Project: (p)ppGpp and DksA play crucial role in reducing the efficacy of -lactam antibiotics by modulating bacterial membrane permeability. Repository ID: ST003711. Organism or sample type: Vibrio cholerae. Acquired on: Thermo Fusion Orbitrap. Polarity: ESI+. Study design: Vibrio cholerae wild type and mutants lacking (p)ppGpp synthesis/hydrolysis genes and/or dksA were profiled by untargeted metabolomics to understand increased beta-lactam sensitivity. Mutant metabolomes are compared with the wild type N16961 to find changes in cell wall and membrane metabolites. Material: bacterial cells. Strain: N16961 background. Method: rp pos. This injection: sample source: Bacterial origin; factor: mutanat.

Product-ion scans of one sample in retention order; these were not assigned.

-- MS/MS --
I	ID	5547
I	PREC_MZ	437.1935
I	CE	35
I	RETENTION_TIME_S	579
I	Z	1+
#ProductMz	Abund
303.122	1
437.195	100

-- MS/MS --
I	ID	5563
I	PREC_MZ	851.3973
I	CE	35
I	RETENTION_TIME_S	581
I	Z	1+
#ProductMz	Abund
437.195	100

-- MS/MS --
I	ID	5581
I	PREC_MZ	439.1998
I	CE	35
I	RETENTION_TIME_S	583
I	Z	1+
#ProductMz	Abund
52.962	1
235.230	2
238.980	1
310.917	2
364.805	2
439.201	100

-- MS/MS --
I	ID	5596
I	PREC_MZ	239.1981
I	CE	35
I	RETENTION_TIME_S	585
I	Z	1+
#ProductMz	Abund
63.024	10
65.046	9
81.070	11
93.070	15
119.086	21
135.117	9
170.144	9
175.149	9
193.159	28
239.199	100

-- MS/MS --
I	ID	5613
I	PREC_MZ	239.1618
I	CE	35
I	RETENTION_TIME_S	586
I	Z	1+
#ProductMz	Abund
57.070	5
93.070	7
137.097	4
193.159	4
239.163	100

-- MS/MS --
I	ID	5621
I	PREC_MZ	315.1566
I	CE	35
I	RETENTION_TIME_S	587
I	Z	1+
#ProductMz	Abund
56.976	8
62.009	8
81.070	11
86.097	8
138.162	9
211.881	8
315.158	100

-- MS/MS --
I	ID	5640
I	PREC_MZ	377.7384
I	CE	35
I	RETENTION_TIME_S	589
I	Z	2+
#ProductMz	Abund
136.932	29
154.942	25
173.548	11
192.958	13
210.969	22
321.212	12
447.184	9
457.204	56
475.215	100
476.219	21

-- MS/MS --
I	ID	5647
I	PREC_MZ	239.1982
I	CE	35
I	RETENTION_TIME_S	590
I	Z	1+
#ProductMz	Abund
57.070	7
66.902	6
95.086	7
152.818	6
154.063	6
166.959	6
239.199	100

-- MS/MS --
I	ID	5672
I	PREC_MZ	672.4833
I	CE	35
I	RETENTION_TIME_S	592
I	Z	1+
#ProductMz	Abund
258.280	100

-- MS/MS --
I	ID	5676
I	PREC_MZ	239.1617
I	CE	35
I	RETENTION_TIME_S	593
#ProductMz	Abund
57.070	27
95.086	18
109.102	12
137.097	13
149.980	14
155.021	12
161.170	12
193.124	11
221.119	13
239.163	100

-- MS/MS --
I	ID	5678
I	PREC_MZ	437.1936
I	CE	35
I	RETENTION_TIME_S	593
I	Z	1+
#ProductMz	Abund
303.122	2
437.195	100

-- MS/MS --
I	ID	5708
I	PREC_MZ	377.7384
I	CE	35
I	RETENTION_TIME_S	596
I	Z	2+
#ProductMz	Abund
136.932	26
154.942	16
172.953	10
192.958	11
210.969	20
321.212	11
457.205	57
458.208	9
475.215	100
476.220	16

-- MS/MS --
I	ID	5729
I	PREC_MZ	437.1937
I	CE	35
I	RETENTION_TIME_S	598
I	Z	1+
#ProductMz	Abund
303.121	3
437.195	100

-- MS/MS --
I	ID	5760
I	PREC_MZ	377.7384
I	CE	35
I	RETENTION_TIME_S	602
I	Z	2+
#ProductMz	Abund
136.932	25
154.942	20
192.958	13
197.984	7
210.969	24
321.211	11
457.204	55
458.208	9
475.215	100
476.219	19

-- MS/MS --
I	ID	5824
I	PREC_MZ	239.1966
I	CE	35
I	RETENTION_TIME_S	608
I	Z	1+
#ProductMz	Abund
57.070	11
91.055	21
95.086	9
116.146	9
119.086	22
124.947	10
180.799	10
183.099	9
225.831	10
239.199	100

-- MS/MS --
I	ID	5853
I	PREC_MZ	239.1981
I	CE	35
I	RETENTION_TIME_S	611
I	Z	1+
#ProductMz	Abund
59.903	9
95.086	8
201.187	9
239.199	100

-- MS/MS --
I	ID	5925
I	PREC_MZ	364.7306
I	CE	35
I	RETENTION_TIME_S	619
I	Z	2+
#ProductMz	Abund
136.932	49
154.942	40
172.953	23
192.958	24
210.969	32
431.188	28
447.184	16
449.200	100
685.414	35
686.420	17

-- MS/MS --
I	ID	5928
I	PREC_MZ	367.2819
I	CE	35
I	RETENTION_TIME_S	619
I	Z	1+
#ProductMz	Abund
81.070	7
87.031	7
108.967	6
357.002	6
367.283	100

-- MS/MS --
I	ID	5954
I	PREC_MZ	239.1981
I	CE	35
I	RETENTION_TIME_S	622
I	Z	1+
#ProductMz	Abund
57.070	9
67.054	12
78.985	9
95.086	13
137.097	9
186.784	8
239.199	100

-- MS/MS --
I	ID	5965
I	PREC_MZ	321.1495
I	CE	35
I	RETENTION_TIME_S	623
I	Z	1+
#ProductMz	Abund
59.050	74
63.030	84
122.082	77
132.156	79
149.970	77
149.980	92
149.999	100
246.771	90

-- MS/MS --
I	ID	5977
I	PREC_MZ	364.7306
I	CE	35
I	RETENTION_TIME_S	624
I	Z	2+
#ProductMz	Abund
136.932	51
154.942	43
172.953	20
192.958	25
210.969	32
431.188	30
447.185	15
449.199	100
450.203	22
685.415	38

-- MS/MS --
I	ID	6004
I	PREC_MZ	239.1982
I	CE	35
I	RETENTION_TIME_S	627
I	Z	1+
#ProductMz	Abund
55.054	8
82.966	7
90.115	8
95.086	11
120.002	9
120.859	8
239.199	100

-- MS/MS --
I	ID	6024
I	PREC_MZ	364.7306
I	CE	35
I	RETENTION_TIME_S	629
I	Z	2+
#ProductMz	Abund
136.932	49
154.942	40
172.953	19
192.958	21
210.969	40
431.189	27
447.184	15
449.200	100
450.203	18
685.414	36

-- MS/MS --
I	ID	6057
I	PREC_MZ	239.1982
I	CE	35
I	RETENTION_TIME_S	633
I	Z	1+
#ProductMz	Abund
57.070	15
67.002	11
69.070	14
77.002	12
109.101	15
174.817	12
216.769	14
239.199	100

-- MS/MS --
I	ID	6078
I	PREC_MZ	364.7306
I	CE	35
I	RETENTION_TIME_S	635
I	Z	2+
#ProductMz	Abund
136.932	54
154.942	43
172.953	19
192.958	18
210.969	38
431.189	24
449.199	100
450.202	18
685.414	40
686.419	17

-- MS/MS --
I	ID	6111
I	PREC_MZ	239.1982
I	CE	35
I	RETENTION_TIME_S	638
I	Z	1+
#ProductMz	Abund
79.030	9
81.070	13
95.086	16
113.060	21
128.042	11
139.932	10
145.874	9
205.221	10
239.200	100

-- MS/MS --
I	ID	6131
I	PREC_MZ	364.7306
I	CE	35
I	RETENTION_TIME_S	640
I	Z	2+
#ProductMz	Abund
136.932	59
154.942	46
172.953	20
192.958	23
210.969	45
228.979	22
431.189	23
447.184	23
449.199	100
685.415	38

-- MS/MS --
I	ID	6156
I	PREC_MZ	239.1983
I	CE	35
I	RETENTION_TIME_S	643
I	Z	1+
#ProductMz	Abund
62.074	13
92.975	13
113.060	51
130.941	15
158.992	14
176.978	13
239.199	100

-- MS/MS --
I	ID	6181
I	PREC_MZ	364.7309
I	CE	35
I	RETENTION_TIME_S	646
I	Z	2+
#ProductMz	Abund
136.932	61
154.942	44
172.953	18
192.958	20
210.969	42
431.189	29
447.183	24
449.199	100
450.203	18
685.413	34

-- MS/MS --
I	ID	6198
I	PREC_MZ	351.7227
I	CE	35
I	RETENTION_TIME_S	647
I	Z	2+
#ProductMz	Abund
136.932	67
154.942	38
192.958	18
210.969	41
228.979	21
421.169	15
431.189	30
449.199	100
450.202	18
659.400	32

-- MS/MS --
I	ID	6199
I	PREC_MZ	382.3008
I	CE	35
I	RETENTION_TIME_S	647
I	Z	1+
#ProductMz	Abund
154.942	16
333.050	20
371.971	13
382.302	100

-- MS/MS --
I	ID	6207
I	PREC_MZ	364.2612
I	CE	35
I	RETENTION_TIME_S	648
#ProductMz	Abund
136.932	100
154.942	86
172.953	38
179.974	12
192.958	22
197.985	17
210.969	59
228.979	19
293.180	12
311.190	11

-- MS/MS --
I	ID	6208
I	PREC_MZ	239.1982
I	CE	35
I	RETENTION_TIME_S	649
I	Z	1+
#ProductMz	Abund
63.035	11
70.073	11
88.900	11
106.868	11
239.200	100

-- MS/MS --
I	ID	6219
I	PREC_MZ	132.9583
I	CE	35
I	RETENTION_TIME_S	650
#ProductMz	Abund
68.983	71
73.065	16
77.009	5
86.993	100
91.024	11
101.009	13
105.004	93
119.019	48
123.014	8

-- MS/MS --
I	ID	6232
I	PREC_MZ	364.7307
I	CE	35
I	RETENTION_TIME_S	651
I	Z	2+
#ProductMz	Abund
136.932	82
154.942	58
172.953	26
192.958	31
210.969	57
431.188	34
447.184	42
448.187	30
449.200	100
685.414	42

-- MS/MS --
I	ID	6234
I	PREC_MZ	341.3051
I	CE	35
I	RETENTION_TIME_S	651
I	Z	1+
#ProductMz	Abund
140.052	35
341.307	100

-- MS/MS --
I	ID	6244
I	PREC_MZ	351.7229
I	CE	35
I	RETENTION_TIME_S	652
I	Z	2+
#ProductMz	Abund
136.932	54
154.942	36
172.953	27
192.958	27
210.969	40
421.168	16
431.189	15
449.200	100
450.202	22
659.398	38

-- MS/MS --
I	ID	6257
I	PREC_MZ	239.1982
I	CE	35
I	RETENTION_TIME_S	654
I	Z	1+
#ProductMz	Abund
62.730	13
81.046	8
93.233	10
93.489	9
108.270	9
110.774	10
124.444	9
146.283	12
185.611	12
239.199	100

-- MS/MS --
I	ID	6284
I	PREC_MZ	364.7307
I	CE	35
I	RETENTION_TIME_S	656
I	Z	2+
#ProductMz	Abund
136.932	71
154.942	56
172.953	29
192.958	28
210.969	46
431.188	25
447.184	28
449.199	100
475.215	39
685.416	42

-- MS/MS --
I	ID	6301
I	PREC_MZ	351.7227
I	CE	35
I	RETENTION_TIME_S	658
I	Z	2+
#ProductMz	Abund
136.932	83
154.942	71
172.953	40
192.958	38
210.968	59
421.169	31
422.172	25
431.188	36
449.200	100
659.399	29

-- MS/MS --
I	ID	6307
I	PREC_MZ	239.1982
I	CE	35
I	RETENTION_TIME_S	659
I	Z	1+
#ProductMz	Abund
73.035	13
81.070	19
91.906	12
92.971	13
112.019	14
239.200	100

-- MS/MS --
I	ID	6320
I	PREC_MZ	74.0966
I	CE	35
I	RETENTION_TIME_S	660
#ProductMz	Abund
69.600	4
72.273	3
74.097	100

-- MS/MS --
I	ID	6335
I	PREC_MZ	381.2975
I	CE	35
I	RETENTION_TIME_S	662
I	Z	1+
#ProductMz	Abund
381.299	100

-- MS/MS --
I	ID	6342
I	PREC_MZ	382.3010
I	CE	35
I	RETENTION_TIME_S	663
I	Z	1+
#ProductMz	Abund
381.299	17
382.303	100
382.441	1

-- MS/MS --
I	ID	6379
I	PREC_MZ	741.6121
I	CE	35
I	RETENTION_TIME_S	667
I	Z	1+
#ProductMz	Abund
81.070	4
95.086	4
195.004	61
381.299	69
382.303	100
383.305	55
547.474	6
552.506	5
569.458	5

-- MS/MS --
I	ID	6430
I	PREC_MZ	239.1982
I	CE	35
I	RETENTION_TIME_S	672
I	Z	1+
#ProductMz	Abund
54.904	17
55.979	15
57.947	14
185.007	18
239.199	100

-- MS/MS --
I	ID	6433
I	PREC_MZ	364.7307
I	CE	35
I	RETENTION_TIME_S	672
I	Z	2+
#ProductMz	Abund
136.932	60
154.942	52
172.953	19
192.958	24
210.969	41
431.189	31
447.184	24
449.199	100
450.203	21
685.414	41

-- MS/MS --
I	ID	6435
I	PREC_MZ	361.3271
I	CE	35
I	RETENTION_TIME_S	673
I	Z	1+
#ProductMz	Abund
57.032	11
61.898	12
129.101	14
313.044	17
345.921	12
355.134	13
358.808	12
361.328	100

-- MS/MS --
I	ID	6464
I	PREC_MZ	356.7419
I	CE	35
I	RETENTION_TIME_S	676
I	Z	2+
#ProductMz	Abund
57.070	77
62.652	58
95.086	70
156.975	100
182.006	62
238.033	60
338.344	55
431.207	89
487.677	58
669.437	75

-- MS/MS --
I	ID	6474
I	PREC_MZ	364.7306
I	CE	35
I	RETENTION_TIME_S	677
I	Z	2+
#ProductMz	Abund
136.932	60
154.942	43
172.953	21
192.958	23
210.969	39
431.189	30
447.184	18
449.199	100
450.203	19
685.415	37

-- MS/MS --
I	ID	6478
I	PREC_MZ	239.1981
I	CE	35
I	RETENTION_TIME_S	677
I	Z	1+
#ProductMz	Abund
57.070	17
62.947	12
109.101	14
239.199	100

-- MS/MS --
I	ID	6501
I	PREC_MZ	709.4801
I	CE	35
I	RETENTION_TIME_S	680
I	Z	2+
#ProductMz	Abund
81.070	13
290.935	18
449.199	18
529.166	12
549.490	100
550.494	24
570.193	12
572.208	23
709.487	20
869.475	13

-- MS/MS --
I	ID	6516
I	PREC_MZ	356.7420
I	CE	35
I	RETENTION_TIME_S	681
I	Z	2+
#ProductMz	Abund
57.070	26
69.070	32
81.070	23
83.086	30
97.101	28
156.975	25
310.312	22
338.343	100
339.347	44
669.437	23

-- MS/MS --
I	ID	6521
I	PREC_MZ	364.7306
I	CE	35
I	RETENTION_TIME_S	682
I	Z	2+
#ProductMz	Abund
136.932	22
154.942	34
172.953	35
210.969	22
228.979	37
449.199	100
450.203	20
463.215	32
685.415	41
686.417	20

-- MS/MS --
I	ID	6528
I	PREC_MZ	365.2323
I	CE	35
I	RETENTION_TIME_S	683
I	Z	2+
#ProductMz	Abund
136.932	59
154.942	48
172.953	21
192.958	23
210.969	42
431.189	33
447.183	16
449.199	100
450.203	22
685.414	43

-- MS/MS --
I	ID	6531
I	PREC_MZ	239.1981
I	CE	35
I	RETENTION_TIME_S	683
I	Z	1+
#ProductMz	Abund
52.401	14
54.443	13
68.793	14
69.942	15
72.311	15
84.353	14
110.727	15
147.772	14
167.675	14
239.199	100

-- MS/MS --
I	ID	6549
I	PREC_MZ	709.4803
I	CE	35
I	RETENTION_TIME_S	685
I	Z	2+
#ProductMz	Abund
95.086	12
290.935	18
449.199	18
529.166	12
549.490	100
550.494	25
570.194	14
572.209	20
709.484	17
869.477	11

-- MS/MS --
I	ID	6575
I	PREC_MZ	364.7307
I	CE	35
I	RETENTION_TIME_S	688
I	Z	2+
#ProductMz	Abund
136.932	49
154.942	41
172.953	19
192.958	20
210.969	35
431.189	28
447.184	15
449.199	100
450.203	19
685.415	38

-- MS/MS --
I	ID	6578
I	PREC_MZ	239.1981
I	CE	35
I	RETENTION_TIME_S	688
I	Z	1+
#ProductMz	Abund
57.070	17
81.070	14
87.969	12
95.086	12
110.943	11
239.199	100

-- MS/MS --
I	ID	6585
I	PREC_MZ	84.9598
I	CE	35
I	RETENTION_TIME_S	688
#ProductMz	Abund
56.227	79
56.695	88
61.385	83
67.459	100
